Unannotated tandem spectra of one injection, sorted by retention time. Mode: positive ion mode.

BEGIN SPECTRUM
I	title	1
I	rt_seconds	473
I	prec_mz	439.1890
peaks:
- 121.1120/942
- 159.0864/695
- 163.1264/336
- 166.9603/370
- 228.1056/819
- 253.0602/561
- 281.2156/359
- 295.1140/471
- 323.1400/370
- 353.0709/370
- 367.2165/336
- 398.1828/359
- 399.1955/423
- 439.1908/999
END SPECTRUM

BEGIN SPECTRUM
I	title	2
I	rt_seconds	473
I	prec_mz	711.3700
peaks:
- 257.0838/591
- 258.7442/661
- 401.1768/521
- 467.9586/507
- 541.3145/802
- 583.0639/816
- 611.1934/661
- 629.3151/577
- 647.3509/591
- 648.1588/830
- 665.9827/577
- 695.3652/661
- 702.3716/535
- 702.8804/999
END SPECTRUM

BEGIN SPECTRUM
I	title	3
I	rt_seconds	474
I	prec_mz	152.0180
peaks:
- 57.9377/254
- 58.0635/242
- 69.9934/515
- 69.9979/407
- 70.9935/519
- 77.0410/519
- 100.9589/254
- 103.0783/369
- 107.0822/311
- 124.9621/999
- 124.9699/487
- 126.0465/846
- 135.0905/300
- 136.0850/288
END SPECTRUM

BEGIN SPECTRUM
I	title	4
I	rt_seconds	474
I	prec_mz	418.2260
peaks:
- 139.0909/615
- 151.0400/730
- 178.1374/576
- 234.1185/538
- 242.0436/538
- 242.2007/673
- 246.1561/999
- 291.0232/941
- 306.1606/673
- 319.1587/692
- 332.0695/538
- 349.1914/538
- 377.2081/692
- 378.1411/634
END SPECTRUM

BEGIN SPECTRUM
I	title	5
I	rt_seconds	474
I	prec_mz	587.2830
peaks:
- 90.0659/241
- 149.0200/268
- 191.1050/250
- 207.0692/888
- 303.2103/294
- 355.1021/268
- 391.1150/277
- 409.1783/268
- 413.1238/544
- 464.9328/312
- 514.2012/339
- 542.1576/339
- 554.7692/259
- 578.3186/999
END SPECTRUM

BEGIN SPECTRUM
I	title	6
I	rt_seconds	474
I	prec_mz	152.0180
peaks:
- 57.9358/214
- 58.0625/167
- 58.0659/566
- 58.0709/508
- 69.9474/183
- 69.9926/779
- 69.9980/999
- 83.0574/450
- 98.9618/279
- 98.9668/841
- 100.9597/343
- 117.0756/420
- 124.9702/978
- 125.9609/160
END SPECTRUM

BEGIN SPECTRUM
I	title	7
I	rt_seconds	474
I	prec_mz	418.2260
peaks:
- 154.1245/516
- 207.0700/483
- 219.1155/435
- 251.1472/580
- 251.2035/999
- 265.1963/580
- 278.1166/435
- 284.1654/467
- 291.1219/451
- 319.1154/564
- 332.0743/467
- 335.8415/435
- 373.2823/548
- 383.1044/676
END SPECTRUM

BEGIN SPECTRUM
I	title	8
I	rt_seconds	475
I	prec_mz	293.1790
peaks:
- 81.0745/503
- 95.0200/415
- 95.0874/471
- 100.0404/999
- 105.0475/464
- 107.0529/535
- 165.0230/399
- 193.1590/264
- 205.0420/328
- 224.1530/320
- 229.2064/344
- 233.1495/671
- 235.1257/312
- 279.1269/264
END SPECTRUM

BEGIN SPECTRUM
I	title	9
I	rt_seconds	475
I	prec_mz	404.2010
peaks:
- 93.0728/64
- 175.1180/147
- 203.1062/885
- 203.1173/285
- 204.1145/123
- 231.1049/319
- 235.1266/121
- 235.1372/452
- 236.1297/69
- 245.1180/72
- 263.1302/999
- 264.1324/116
- 267.1624/303
- 277.1846/99
END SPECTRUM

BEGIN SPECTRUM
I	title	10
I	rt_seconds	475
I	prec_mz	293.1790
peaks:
- 91.0514/162
- 91.0628/242
- 95.0531/194
- 105.0712/152
- 121.1095/240
- 127.0498/999
- 129.0654/148
- 137.0974/455
- 184.0811/156
- 203.1865/164
- 251.1556/185
- 253.1739/259
- 276.1748/211
- 293.1755/485
END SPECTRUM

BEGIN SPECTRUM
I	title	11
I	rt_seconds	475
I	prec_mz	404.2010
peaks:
- 100.1147/123
- 121.0742/112
- 157.1076/137
- 175.1130/121
- 203.1110/937
- 204.1116/157
- 207.1426/273
- 231.1068/191
- 233.0850/253
- 235.1317/456
- 236.1397/249
- 263.1289/999
- 277.1821/196
- 363.2388/157
END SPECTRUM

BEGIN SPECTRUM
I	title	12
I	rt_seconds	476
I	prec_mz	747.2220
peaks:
- 189.0565/66
- 265.1031/57
- 265.1136/73
- 339.1914/59
- 350.1462/48
- 383.2225/46
- 467.0537/62
- 560.2405/66
- 578.9572/51
- 584.2988/50
- 603.8305/48
- 606.5652/74
- 610.1552/128
- 747.2274/999
END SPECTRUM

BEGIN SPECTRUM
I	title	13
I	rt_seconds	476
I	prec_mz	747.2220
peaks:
- 151.0479/61
- 372.2122/65
- 392.0000/68
- 392.2189/61
- 480.1513/79
- 537.0902/68
- 544.7141/170
- 560.2613/79
- 617.2898/77
- 642.3320/173
- 704.3708/63
- 716.7579/91
- 724.3420/180
- 747.2272/999
END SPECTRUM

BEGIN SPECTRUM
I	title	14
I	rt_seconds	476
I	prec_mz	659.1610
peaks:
- 227.1348/495
- 229.0522/509
- 265.1048/404
- 265.1208/747
- 297.1631/585
- 347.4012/464
- 373.1197/485
- 381.2124/404
- 387.1646/999
- 435.1068/444
- 471.1606/692
- 589.0833/474
- 633.3558/384
- 645.3309/384
END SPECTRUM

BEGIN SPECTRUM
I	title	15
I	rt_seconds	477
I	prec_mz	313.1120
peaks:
- 114.0168/168
- 121.0632/160
- 133.0004/147
- 148.1162/134
- 149.0593/142
- 155.0925/168
- 167.1737/268
- 213.0997/332
- 237.1342/328
- 240.1767/125
- 258.2243/155
- 265.1956/134
- 273.1398/160
- 296.2384/999
END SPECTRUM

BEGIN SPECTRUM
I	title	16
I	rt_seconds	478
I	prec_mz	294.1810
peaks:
- 101.0393/941
- 115.0513/434
- 127.1196/521
- 128.0632/492
- 149.1002/623
- 175.1151/579
- 193.0929/738
- 195.1089/565
- 196.0514/521
- 198.1282/724
- 254.0841/478
- 276.2387/449
- 279.1108/507
- 294.1828/999
END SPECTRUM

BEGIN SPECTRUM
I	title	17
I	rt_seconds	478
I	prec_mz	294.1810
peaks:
- 79.0536/422
- 93.0694/538
- 123.0829/384
- 136.0825/538
- 147.1169/550
- 171.1081/359
- 195.0857/422
- 195.1494/627
- 199.0389/960
- 203.1105/384
- 211.0760/999
- 224.1515/883
- 250.1630/538
- 276.1740/909
END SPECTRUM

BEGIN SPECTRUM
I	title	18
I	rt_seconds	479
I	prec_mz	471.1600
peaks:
- 105.0446/36
- 117.0721/55
- 129.0737/36
- 149.1020/30
- 177.0886/34
- 307.1542/310
- 323.1552/47
- 351.1414/999
- 352.1477/83
- 352.1669/34
- 397.1829/41
- 471.1588/43
END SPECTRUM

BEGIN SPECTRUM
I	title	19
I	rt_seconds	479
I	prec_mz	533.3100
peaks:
- 84.0806/317
- 153.0899/280
- 180.1195/542
- 230.1162/336
- 252.0451/280
- 257.1048/439
- 258.0967/280
- 265.1548/999
- 343.1562/336
- 354.1917/308
- 401.1589/439
- 405.1926/252
- 434.2428/570
- 451.0842/486
END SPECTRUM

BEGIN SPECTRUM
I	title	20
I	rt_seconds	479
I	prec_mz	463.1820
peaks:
- 109.1024/272
- 111.0807/291
- 143.9775/291
- 146.0896/339
- 149.0611/427
- 164.1153/660
- 171.1006/330
- 283.1734/320
- 341.1123/999
- 402.0017/514
- 417.1875/417
- 417.2412/310
- 419.2143/427
- 419.2327/436
END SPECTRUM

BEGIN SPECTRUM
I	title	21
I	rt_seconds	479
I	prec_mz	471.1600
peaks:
- 105.0359/59
- 117.0751/65
- 181.1118/33
- 283.0771/32
- 307.1530/184
- 323.1530/37
- 351.1418/999
- 352.1444/70
- 352.1577/52
- 397.1792/31
END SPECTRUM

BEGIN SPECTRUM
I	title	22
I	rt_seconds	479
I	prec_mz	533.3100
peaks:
- 112.1103/464
- 249.1195/422
- 263.0857/422
- 270.1211/830
- 286.0128/408
- 297.1379/999
- 359.3104/422
- 377.9430/408
- 459.6714/577
- 476.3275/464
- 487.2168/605
- 490.2018/422
- 499.2758/478
- 515.3066/647
END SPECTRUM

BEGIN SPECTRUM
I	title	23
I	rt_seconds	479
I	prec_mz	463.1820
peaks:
- 112.1168/289
- 175.1325/395
- 210.1990/258
- 215.1290/289
- 228.0982/448
- 250.1235/274
- 265.2364/471
- 356.2588/251
- 358.2384/289
- 375.2942/251
- 377.1715/334
- 418.2950/281
- 423.1005/251
- 463.1884/999
END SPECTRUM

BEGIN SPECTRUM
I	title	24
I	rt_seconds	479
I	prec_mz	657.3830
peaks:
- 175.0764/276
- 200.1674/209
- 207.0677/331
- 268.1314/300
- 445.1856/195
- 453.2552/247
- 481.3740/999
- 482.3987/471
- 555.9536/228
- 595.6514/243
- 597.7076/585
- 617.1121/372
- 640.2999/371
- 643.3192/243
END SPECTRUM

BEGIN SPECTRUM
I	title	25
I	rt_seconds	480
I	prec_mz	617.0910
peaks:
- 133.0905/719
- 159.1238/467
- 207.0665/597
- 218.0414/441
- 223.0631/688
- 229.0605/675
- 229.2763/882
- 245.0407/999
- 267.0712/779
- 405.7169/454
- 423.2290/765
- 423.3697/389
- 455.2221/532
- 534.5798/389
END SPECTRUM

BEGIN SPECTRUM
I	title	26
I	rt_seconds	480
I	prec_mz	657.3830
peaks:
- 112.1095/173
- 121.0332/177
- 171.0120/196
- 206.0898/229
- 207.0693/159
- 369.1132/182
- 440.7459/219
- 451.0941/173
- 458.2442/159
- 481.3544/229
- 481.3804/490
- 531.0064/196
- 617.1021/999
- 618.0973/308
END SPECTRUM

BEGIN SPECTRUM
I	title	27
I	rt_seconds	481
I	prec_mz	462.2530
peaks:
- 137.0233/298
- 151.0928/427
- 206.1148/347
- 222.1521/307
- 254.1008/357
- 265.0042/298
- 289.1405/327
- 292.1448/278
- 337.1533/357
- 358.2937/556
- 386.2381/417
- 421.2053/496
- 421.2247/999
- 422.2313/427
END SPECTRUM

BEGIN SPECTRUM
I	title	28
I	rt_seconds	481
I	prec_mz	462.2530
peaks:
- 100.1120/650
- 109.0693/492
- 124.0421/571
- 207.0665/571
- 212.0372/412
- 256.1226/603
- 261.1442/412
- 307.1338/825
- 347.3130/999
- 381.1151/476
- 403.2508/476
- 421.2128/896
- 421.2246/764
- 444.2859/634
END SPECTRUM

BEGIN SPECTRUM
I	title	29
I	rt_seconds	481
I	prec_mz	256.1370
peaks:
- 153.0739/86
- 155.0908/149
- 208.1208/83
- 209.1212/179
- 211.0616/93
- 212.1481/112
- 213.1697/96
- 223.1377/89
- 225.0714/302
- 227.1695/107
- 238.1617/999
- 240.1013/772
- 241.0925/107
- 256.1338/104
END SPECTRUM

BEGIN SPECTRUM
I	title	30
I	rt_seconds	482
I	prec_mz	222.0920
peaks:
- 121.1068/225
- 122.9615/234
- 152.0875/306
- 179.0804/225
- 180.0915/603
- 191.0763/450
- 206.0943/999
- 206.1136/306
- 207.1021/990
- 207.1114/531
- 208.0531/234
- 208.1117/342
- 220.1128/405
- 220.1727/216
END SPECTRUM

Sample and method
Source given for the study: cover crops
Preparation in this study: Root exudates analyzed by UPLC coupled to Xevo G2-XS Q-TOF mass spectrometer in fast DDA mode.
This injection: material: root exudate
Project: CoverCrop RootExudates LCMS/MS DDA
Repository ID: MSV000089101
